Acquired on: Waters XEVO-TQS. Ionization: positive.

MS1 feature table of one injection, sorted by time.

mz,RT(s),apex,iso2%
181.239,183,1.4e7,-
180.727,183,1.4e7,-
414.966,183,1.3e7,-
180.663,183,1.3e7,-
154.478,183,1.2e7,-
778.733,183,1.2e7,-
262.928,183,1.1e7,-
262.672,183,1.1e7,-
370.988,183,1.1e7,-
154.606,184,2.1e7,-
155.246,184,1.8e7,-
181.175,184,1.7e7,-
762.027,188,1.3e7,-
757.355,189,2.2e7,-
760.939,189,2.1e7,-
834.994,189,1.9e7,-
401.971,189,1.4e7,-
362.794,189,1.3e7,-
402.291,189,1.3e7,-
761.003,191,2.3e7,-
760.811,191,2.2e7,-
760.875,191,2.2e7,-
761.067,191,2.1e7,-
686.499,191,2.1e7,-
834.674,191,2.0e7,-
761.131,191,2.0e7,-
687.203,191,1.7e7,-
326.433,191,1.5e7,-
402.099,191,1.4e7,-
757.291,191,1.4e7,-
542.606,191,1.2e7,-
834.546,192,2.3e7,-
831.346,192,2.2e7,-
834.482,192,2.2e7,-
760.747,192,2.1e7,-
686.691,192,2.1e7,-
834.738,192,2.1e7,-
834.930,192,2.1e7,-
686.819,192,2.0e7,-
761.195,192,1.9e7,-
834.866,192,1.9e7,-
686.627,192,1.9e7,-
835.122,192,1.9e7,-
835.058,192,1.9e7,-
834.802,192,1.8e7,-
687.011,192,1.8e7,-
835.314,192,1.7e7,-
761.323,192,1.6e7,-
570.515,192,1.6e7,-
761.387,192,1.6e7,-
835.186,192,1.5e7,-
687.267,192,1.5e7,-
835.250,192,1.5e7,-
612.377,192,1.4e7,-
761.451,192,1.4e7,-
761.963,192,1.4e7,-
541.966,192,1.4e7,-
761.515,192,1.3e7,-
687.331,192,1.3e7,-
326.561,192,1.3e7,-
611.929,193,2.3e7,-
611.225,193,2.3e7,-
686.947,193,2.2e7,-
612.121,193,2.2e7,-
612.057,193,2.2e7,-
612.185,193,2.1e7,-
611.353,193,2.0e7,-
686.755,193,2.0e7,-
686.563,193,2.0e7,-
612.249,193,2.0e7,-
834.610,193,1.9e7,-
686.883,193,1.9e7,-
535.757,193,1.9e7,-
611.545,193,1.9e7,-
611.481,193,1.9e7,-
535.821,193,1.8e7,-
535.885,193,1.8e7,-
535.693,193,1.8e7,-
687.075,193,1.7e7,-
687.139,193,1.6e7,-
535.501,193,1.5e7,-
239.754,193,1.4e7,-
612.441,193,1.3e7,-
683.298,193,1.3e7,-
401.907,193,1.2e7,-
611.993,194,2.3e7,-
611.161,194,2.3e7,-
611.865,194,2.2e7,-
611.673,194,2.1e7,-
611.289,194,2.0e7,-
535.949,194,2.0e7,-
611.417,194,1.9e7,-
536.077,194,1.9e7,-
611.609,194,1.8e7,-
536.205,194,1.7e7,-
536.141,194,1.7e7,-
535.629,194,1.7e7,-
761.259,194,1.5e7,-
609.369,194,1.4e7,-
611.737,195,2.2e7,-
536.013,195,1.8e7,-
612.313,195,1.8e7,-
326.498,195,1.4e7,-
536.333,195,1.2e7,-
536.845,195,1.2e7,-
402.355,196,1.4e7,-
402.035,197,1.5e7,-
349.031,197,1.4e7,-
570.771,198,1.0e7,-
488.197,199,1.5e7,-
362.794,199,1.1e7,-
516.682,200,1.2e7,-
460.543,203,1.2e7,-
799.663,205,1.3e7,-
800.111,205,1.2e7,-
800.879,205,1.1e7,-
800.815,205,1.1e7,-
799.471,206,1.3e7,-
800.047,206,1.2e7,-
800.495,206,9.1e6,-
833.522,207,1.3e7,-
834.034,207,1.0e7,-
833.394,208,1.2e7,-
833.650,208,1.2e7,-
833.970,208,9.6e6,-
799.791,210,1.1e7,-
800.239,210,1.1e7,-
760.747,211,1.2e7,-
833.010,211,1.2e7,-
800.303,211,9.1e6,-
799.407,212,1.2e7,-
542.030,213,1.0e7,-
402.419,214,1.0e7,-
415.222,215,1.1e7,-
833.906,215,1.1e7,-
145.195,216,1.0e7,-
268.818,217,1.0e7,-
833.842,217,1.0e7,-
833.714,218,1.1e7,-
326.433,219,9.6e6,-
268.882,219,9.6e6,-
800.367,220,1.0e7,-
348.903,221,1.3e7,-
402.099,222,1.0e7,-
415.158,222,9.6e6,-
415.094,223,1.0e7,-
542.606,223,9.5e6,-
488.069,224,9.8e6,-
358.761,225,1.2e7,-
387.760,225,1.1e7,-
800.559,225,9.8e6,-
833.586,225,9.6e6,-
358.441,225,9.2e6,-
181.303,226,1.8e7,-
263.120,226,1.1e7,-
181.239,228,2.3e7,-
155.182,228,1.7e7,-
154.542,228,1.3e7,-
800.943,228,1.0e7,-
833.714,228,9.7e6,-
180.727,229,2.2e7,-
154.606,229,1.8e7,-
139.497,229,1.7e7,-
799.919,230,1.2e7,-
181.367,230,1.1e7,-
760.619,230,1.0e7,-
800.175,230,9.7e6,-
139.561,231,2.3e7,-
154.926,231,1.9e7,-
362.794,231,1.2e7,-
358.825,231,1.1e7,-
516.682,231,1.1e7,-
270.226,232,1.4e7,-
760.683,232,1.1e7,-
154.862,233,2.0e7,-
154.670,234,1.7e7,-
799.791,234,1.2e7,-
262.608,234,1.2e7,-
326.177,234,9.7e6,-
180.663,235,2.1e7,-
154.990,235,2.0e7,-
154.734,235,1.9e7,-
154.798,235,1.9e7,-
180.599,235,1.9e7,-
239.754,235,1.1e7,-
488.133,235,1.0e7,-
487.941,235,9.9e6,-
155.118,236,1.9e7,-
267.474,236,1.5e7,-
155.054,237,1.8e7,-
180.535,237,1.4e7,-
798.447,237,1.1e7,-
358.633,237,1.0e7,-
145.131,238,1.3e7,-
155.246,238,1.3e7,-
387.760,238,1.0e7,-
260.944,238,1.0e7,-
140.329,239,1.4e7,-
415.094,239,1.1e7,-
262.608,241,1.2e7,-
263.056,242,1.5e7,-
570.579,242,1.1e7,-
162.097,242,9.9e6,-
262.800,243,1.5e7,-
144.875,243,1.5e7,-
144.811,243,1.4e7,-
144.619,243,1.1e7,-
128.805,244,1.8e7,-
414.966,244,1.1e7,-
269.330,244,1.0e7,-
370.988,244,8.9e6,-
262.864,246,1.4e7,-
262.736,246,1.3e7,-
262.928,246,1.3e7,-
144.683,246,1.2e7,-
263.184,246,1.2e7,-
349.351,246,1.1e7,-
344.934,246,9.7e6,-
269.074,247,2.3e7,-
268.818,247,2.3e7,-
128.869,247,2.1e7,-
128.933,247,2.1e7,-
268.498,247,2.0e7,-
269.202,247,2.0e7,-
269.266,247,1.6e7,-
262.992,247,1.5e7,-
128.613,247,1.5e7,-
145.003,247,1.5e7,-
145.067,247,1.5e7,-
144.747,247,1.4e7,-
263.120,247,1.4e7,-
269.394,247,1.2e7,-
128.549,247,1.2e7,-
145.195,247,1.1e7,-
129.253,247,1.1e7,-
415.158,247,1.0e7,-
570.515,247,1.0e7,-
344.870,247,1.0e7,-
268.946,248,2.3e7,-
128.997,248,2.0e7,-
269.138,248,1.9e7,-
128.741,248,1.8e7,-
129.125,248,1.8e7,-
129.189,248,1.6e7,-
570.387,248,1.1e7,-
415.222,248,1.1e7,-
570.067,248,1.0e7,-
268.626,249,2.2e7,-
268.690,249,2.1e7,-
129.061,249,2.1e7,-
268.562,249,1.9e7,-
268.434,249,1.8e7,-
128.677,249,1.7e7,-
144.939,249,1.5e7,-
262.672,249,1.3e7,-
348.775,249,1.2e7,-
262.544,249,1.1e7,-
516.682,249,1.0e7,-
179.382,250,1.1e7,-
460.543,250,1.1e7,-
516.746,250,1.0e7,-
570.451,250,1.0e7,-
261.008,250,1.0e7,-
415.030,251,1.1e7,-
348.711,251,1.0e7,-
570.579,252,1.0e7,-
401.971,252,9.8e6,-
760.555,252,9.5e6,-
261.136,252,9.4e6,-
570.195,253,1.1e7,-
833.138,253,1.1e7,-
460.159,254,1.3e7,-
402.355,254,1.1e7,-
801.007,254,1.0e7,-
800.239,254,1.0e7,-
393.201,254,9.4e6,-
800.367,255,1.1e7,-
358.890,255,9.9e6,-
760.811,256,1.0e7,-
610.265,257,9.7e6,-
800.943,257,9.1e6,-
240.586,258,9.5e6,-
800.687,259,1.1e7,-
760.747,259,1.0e7,-
609.561,259,9.9e6,-
800.815,259,9.8e6,-
609.625,260,1.3e7,-
542.542,260,1.1e7,-
488.325,260,9.9e6,-
542.030,260,9.7e6,-
326.177,260,9.4e6,-
750.890,260,9.0e6,-
831.666,261,1.3e7,-
800.559,261,1.2e7,-
402.099,261,1.0e7,-
488.133,261,1.0e7,-
326.113,261,9.8e6,-
831.538,262,1.1e7,-
686.307,262,1.1e7,-
387.760,262,1.1e7,-
686.883,262,9.8e6,-
833.202,262,9.5e6,-
751.018,262,9.0e6,-
832.562,264,1.2e7,-
760.875,264,1.1e7,-
488.005,264,9.6e6,-
757.355,264,8.9e6,-
832.178,265,1.3e7,-
683.362,265,1.1e7,-
750.954,265,1.1e7,-
570.067,266,1.1e7,-
832.434,267,1.1e7,-
833.074,268,1.2e7,-
800.175,268,1.1e7,-
401.971,268,1.1e7,-
760.683,268,1.0e7,-
144.555,268,9.6e6,-
761.003,269,1.2e7,-
800.495,269,1.1e7,-
261.136,269,9.5e6,-
402.163,270,1.2e7,-
570.323,270,1.1e7,-
460.287,270,1.1e7,-
362.858,270,1.1e7,-
570.451,270,1.1e7,-
326.369,270,9.3e6,-
128.933,271,1.3e7,-
542.350,271,1.2e7,-
270.290,272,9.5e6,-
415.286,272,8.9e6,-
180.535,273,1.2e7,-
348.775,273,1.0e7,-
402.355,273,9.5e6,-
128.869,274,1.4e7,-
305.692,274,1.1e7,-
415.222,274,1.0e7,-
349.095,275,1.3e7,-
349.287,275,1.2e7,-
261.008,275,8.9e6,-
128.997,276,1.5e7,-
129.125,276,1.2e7,-
800.431,276,9.8e6,-
760.555,276,9.4e6,-
128.677,277,1.2e7,-
460.352,277,1.1e7,-
268.562,277,1.1e7,-
402.419,277,1.0e7,-
128.805,279,1.3e7,-
610.265,279,1.0e7,-
129.061,282,1.4e7,-
128.741,282,1.2e7,-
144.683,282,1.1e7,-
800.879,283,1.1e7,-
415.158,283,1.1e7,-
516.682,283,1.0e7,-
129.189,284,1.3e7,-
268.626,284,1.0e7,-
128.613,285,9.6e6,-
145.131,286,1.3e7,-
402.227,286,1.2e7,-
800.239,287,9.9e6,-
686.371,287,9.0e6,-
542.286,288,1.4e7,-
609.753,288,1.3e7,-
760.619,288,1.1e7,-
610.137,289,1.2e7,-
488.261,290,9.7e6,-
609.497,291,8.7e6,-
334.756,292,1.2e7,-
487.941,292,1.1e7,-
760.555,292,1.1e7,-
609.561,292,1.0e7,-
801.007,294,1.1e7,-
542.094,294,1.1e7,-
161.713,294,1.0e7,-
800.623,294,9.5e6,-
609.689,295,1.3e7,-
760.875,295,9.1e6,-
516.042,296,1.4e7,-
542.222,296,1.1e7,-
761.067,296,1.0e7,-
570.323,296,9.8e6,-
831.538,296,8.9e6,-
801.071,297,1.1e7,-
832.690,297,1.1e7,-
832.626,298,1.1e7,-
349.287,300,1.1e7,-
179.382,300,1.1e7,-
144.619,301,1.2e7,-
145.195,301,1.2e7,-
800.431,301,1.1e7,-
356.521,301,1.0e7,-
800.943,302,1.2e7,-
610.265,302,1.2e7,-
387.760,302,1.0e7,-
832.882,302,1.0e7,-
516.682,302,9.9e6,-
798.319,302,9.4e6,-
516.170,303,1.2e7,-
832.818,304,1.1e7,-
